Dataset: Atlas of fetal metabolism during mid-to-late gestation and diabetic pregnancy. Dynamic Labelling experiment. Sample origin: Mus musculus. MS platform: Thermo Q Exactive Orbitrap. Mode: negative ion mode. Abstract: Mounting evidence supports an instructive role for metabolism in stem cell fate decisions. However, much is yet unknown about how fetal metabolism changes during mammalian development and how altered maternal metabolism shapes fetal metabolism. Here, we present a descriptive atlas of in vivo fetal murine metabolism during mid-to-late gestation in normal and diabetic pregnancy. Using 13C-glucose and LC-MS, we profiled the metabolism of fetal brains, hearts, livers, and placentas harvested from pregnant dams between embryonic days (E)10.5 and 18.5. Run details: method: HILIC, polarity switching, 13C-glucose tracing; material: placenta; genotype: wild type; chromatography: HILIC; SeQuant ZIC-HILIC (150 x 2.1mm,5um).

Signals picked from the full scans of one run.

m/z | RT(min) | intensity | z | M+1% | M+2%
123.0186 | 1.20 | 7.9e3 | - | - | -
315.8823 | 1.25 | 7.6e3 | - | - | -
94.9761 | 1.25 | 7.5e3 | - | - | -
127.0135 | 1.25 | 7.4e3 | - | - | -
393.0315 | 1.25 | 7.3e3 | - | - | -
328.1674 | 1.31 | 2.1e4 | - | - | -
119.9456 | 1.31 | 1.3e4 | - | - | -
329.9761 | 1.31 | 1.2e4 | - | - | -
288.9083 | 1.31 | 1.2e4 | - | - | -
226.1802 | 1.31 | 8.0e3 | - | - | -
146.9860 | 1.31 | 7.8e3 | - | - | -
193.0493 | 1.31 | 7.3e3 | - | - | -
246.0563 | 1.37 | 1.9e5 | 1 | 9 | 39
196.0638 | 1.37 | 8.9e4 | - | - | -
224.0118 | 1.37 | 6.9e4 | - | - | -
316.8787 | 1.37 | 2.7e4 | - | - | -
338.8600 | 1.37 | 1.2e4 | - | - | -
419.1743 | 1.37 | 8.4e3 | - | - | -
234.9204 | 1.37 | 7.7e3 | - | - | -
97.0393 | 1.37 | 7.2e3 | - | - | -
356.1704 | 1.37 | 7.0e3 | - | - | -
232.9236 | 1.42 | 7.6e4 | - | - | -
227.0558 | 1.42 | 3.9e4 | - | - | -
226.0088 | 1.42 | 2.7e4 | - | - | -
92.9266 | 1.42 | 1.4e4 | - | - | -
229.0529 | 1.42 | 1.3e4 | - | - | -
233.9232 | 1.42 | 1.2e4 | - | - | -
264.0046 | 1.42 | 1.2e4 | - | - | -
330.9180 | 1.42 | 1.2e4 | - | - | -
318.8757 | 1.42 | 1.2e4 | - | - | -
177.0770 | 1.42 | 9.0e3 | - | - | -
140.0091 | 1.42 | 6.4e3 | - | - | -
208.9335 | 1.47 | 9.5e4 | - | - | -
210.9305 | 1.47 | 4.1e4 | - | - | -
286.9112 | 1.47 | 2.7e4 | - | - | -
256.9121 | 1.47 | 1.3e4 | - | - | -
94.9237 | 1.47 | 8.4e3 | - | - | -
169.8324 | 1.53 | 1.6e4 | - | - | -
653.2997 | 1.64 | 1.5e5 | - | - | -
406.1895 | 1.69 | 2.3e5 | - | - | -
